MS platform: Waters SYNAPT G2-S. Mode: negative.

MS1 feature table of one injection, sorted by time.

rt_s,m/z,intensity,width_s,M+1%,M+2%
414,953.419,2.5e2,6,-,-
415,157.087,3.1e3,10,9,-
415,327.216,2.4e3,10,-,-
415,268.154,2.0e3,9,-,-
415,252.042,7.5e2,6,-,-
415,283.154,6.6e2,6,-,-
415,526.280,4.0e2,6,-,-
415,419.223,3.6e2,11,-,-
415,297.039,3.5e2,7,-,-
415,225.074,3.0e2,10,-,-
415,277.036,2.8e2,5,-,-
415,229.017,2.4e2,8,-,-
416,233.094,3.4e3,11,18,-
416,262.144,2.2e3,6,-,-
416,266.139,2.1e3,8,-,-
416,271.154,1.9e3,5,-,-
416,347.163,1.6e3,7,-,-
416,229.143,1.5e3,6,-,-
416,431.225,1.5e3,10,-,-
416,319.120,1.3e3,13,18,-
416,553.097,1.3e3,24,-,-
416,376.994,8.3e2,10,20,-
416,361.164,5.3e2,22,-,-
416,291.036,4.0e2,9,-,-
416,526.033,3.5e2,43,-,-
416,346.985,3.2e2,9,-,-
418,319.175,3.5e3,6,-,-
418,513.066,2.2e3,61,-,-
418,269.081,1.1e3,5,-,-
418,327.089,7.0e2,7,-,-
418,241.143,4.7e2,12,-,-
418,307.063,4.5e2,8,-,-
418,351.053,4.3e2,19,-,-
418,535.047,4.3e2,24,-,-
418,369.154,3.8e2,8,-,-
418,313.071,3.5e2,12,-,-
418,287.043,2.6e2,11,-,-
419,275.004,4.1e3,11,11,13
419,289.020,1.2e3,9,19,-
419,351.215,1.2e3,6,-,-
419,349.201,1.0e3,5,-,-
419,395.136,8.6e2,8,-,-
419,297.169,7.3e2,7,-,-
419,393.152,6.6e2,6,-,-
419,296.185,4.9e2,16,-,-
419,359.181,3.0e2,5,-,-
420,407.168,9.3e2,5,-,-
420,331.247,7.5e2,8,-,-
420,500.222,4.4e2,13,-,-
420,268.035,3.5e2,9,-,-
421,379.174,3.9e3,8,-,-
421,427.067,2.9e3,8,18,-
421,525.030,1.4e3,50,-,-
421,401.216,1.2e3,6,-,-
421,361.000,1.1e3,8,-,-
421,277.019,1.0e3,11,-,-
421,130.966,4.9e2,77,-,-
421,325.202,3.6e2,9,-,-
421,195.046,3.2e2,20,-,-
421,341.195,2.7e2,14,-,-
421,386.161,2.7e2,17,-,-
421,225.114,2.5e2,9,-,-
422,283.060,1.8e3,9,25,-
422,231.033,1.4e3,12,-,-
422,277.021,1.3e3,6,-,-
422,443.224,6.6e2,7,-,-
422,370.167,4.6e2,7,-,-
422,348.186,2.9e2,17,-,-
422,611.134,2.7e2,17,-,-
423,301.164,1.3e3,8,-,-
423,310.201,1.2e3,3,-,-
423,285.170,9.8e2,5,-,-
423,349.034,7.5e2,10,-,-
423,251.095,6.8e2,13,-,-
423,257.011,4.8e2,14,-,-
423,253.050,4.1e2,22,-,-
423,379.045,3.3e2,10,-,-
423,383.167,3.0e2,8,-,-
423,141.973,2.8e2,9,-,-
423,260.128,2.7e2,7,-,-
424,238.144,2.4e3,6,-,-
424,250.144,2.4e3,11,-,-
424,262.108,9.1e2,7,-,-
424,178.124,7.8e2,5,-,-
424,323.149,6.9e2,8,-,-
424,293.138,4.5e2,16,-,-
425,328.120,1.8e3,9,21,-
425,254.996,1.2e3,9,-,-
425,393.025,1.0e3,9,-,-
425,287.999,9.1e2,11,-,-
425,343.139,6.0e2,21,-,-
425,387.162,4.7e2,5,-,-
425,391.009,3.0e2,6,-,-
426,957.496,2.8e3,6,-,-
426,549.231,1.8e3,4,-,-
426,514.070,6.5e2,18,-,-
426,582.267,6.4e2,6,-,-
426,314.105,4.9e2,8,-,-
426,367.010,4.1e2,8,-,-
426,299.091,3.4e2,7,-,-
426,666.311,2.8e2,12,-,-
427,365.161,3.5e3,6,-,-
427,308.125,8.9e2,6,-,-
427,314.051,6.0e2,11,-,-
427,309.205,4.5e2,13,-,-
427,348.182,3.7e2,11,-,-
427,200.997,2.8e2,14,-,-
427,195.043,2.8e2,9,-,-
428,252.041,1.4e3,9,-,-
428,350.166,1.0e3,17,27,-
428,268.154,9.1e2,5,-,-
428,223.039,3.5e2,13,-,-
428,312.125,3.2e2,10,-,-
428,293.104,2.8e2,19,-,-
428,471.080,2.4e2,9,-,-
430,329.231,2.8e3,5,-,-
430,295.153,1.8e3,6,-,-
430,377.031,1.7e3,8,18,-
430,264.123,1.2e3,6,-,-
430,411.199,1.1e3,6,-,-
430,411.975,8.4e2,68,-,-
430,365.195,7.3e2,5,-,-
430,305.013,3.7e2,21,-,-
430,397.219,2.6e2,20,-,-
431,195.138,3.1e3,5,-,-
431,496.269,2.4e3,7,38,10
431,315.179,1.4e3,3,-,-
431,297.075,6.7e2,8,-,-
431,215.038,6.4e2,8,-,-
431,229.144,3.7e2,5,-,-
431,395.039,2.5e2,12,-,-
431,322.114,2.4e2,11,-,-
432,253.144,1.3e3,12,21,-
432,207.069,1.3e3,11,-,-
432,225.149,1.2e3,4,-,-
432,383.024,5.6e2,10,-,-
432,362.979,4.0e2,9,-,-
432,310.137,3.7e2,12,-,-
432,415.229,3.1e2,5,-,-
433,407.004,3.4e3,10,19,9
433,364.995,2.8e3,10,18,8
433,285.038,2.3e3,11,16,-
433,425.179,1.1e3,7,-,-
433,470.181,9.0e2,11,-,-
433,263.126,7.5e2,7,-,-
433,533.229,4.6e2,10,31,-
433,302.141,4.1e2,17,-,-
433,283.023,3.9e2,12,-,-
433,400.996,3.3e2,8,-,-
434,349.163,4.4e3,19,-,-
434,333.189,1.4e3,5,-,-
434,243.159,1.3e3,10,-,-
434,407.167,5.5e2,6,-,-
435,342.136,3.8e3,22,-,-
435,380.971,2.5e3,7,26,14
435,344.151,2.2e3,11,22,-
435,285.075,2.2e3,5,-,-
435,270.170,2.1e3,4,-,-
435,309.132,2.0e3,13,-,-
435,284.031,1.7e3,9,-,-
435,980.475,6.6e2,6,-,-
435,377.230,4.7e2,5,-,-
435,301.016,4.7e2,8,-,-
435,413.033,4.3e2,6,-,-
435,207.994,3.5e2,13,-,-
435,391.171,3.5e2,10,-,-
435,588.206,3.3e2,29,-,-
435,241.145,3.3e2,8,-,-
435,304.066,2.9e2,6,-,-
435,376.994,2.6e2,14,-,-
436,228.160,2.2e3,5,-,-
436,353.122,1.7e3,14,22,-
436,174.956,1.1e3,41,-,-
436,295.118,4.5e2,10,-,-
436,400.992,4.1e2,7,-,-
437,240.160,1.4e3,7,-,-
437,369.190,7.3e2,9,-,-
437,393.152,5.9e2,5,-,-
437,239.034,3.0e2,8,-,-
438,413.178,3.6e3,4,-,-
438,252.159,2.9e3,4,-,-
438,290.141,1.7e3,11,22,-
438,481.169,7.7e2,7,-,-
438,253.107,7.4e2,6,-,-
438,283.060,5.3e2,7,-,-
438,237.148,3.4e2,7,-,-
438,356.152,2.8e2,8,-,-
438,283.986,2.7e2,34,-,-
439,311.184,9.3e2,9,-,-
441,349.036,1.4e3,8,25,-
441,593.290,1.1e3,7,-,-
441,400.083,6.0e2,9,-,-
441,313.059,5.6e2,28,-,-
441,392.989,3.6e2,8,-,-
441,499.175,3.4e2,13,-,-
441,515.072,2.5e2,14,-,-
442,363.178,4.4e3,17,25,-
442,413.214,1.7e3,6,-,-
442,325.200,9.7e2,7,-,-
443,264.123,2.7e3,4,-,-
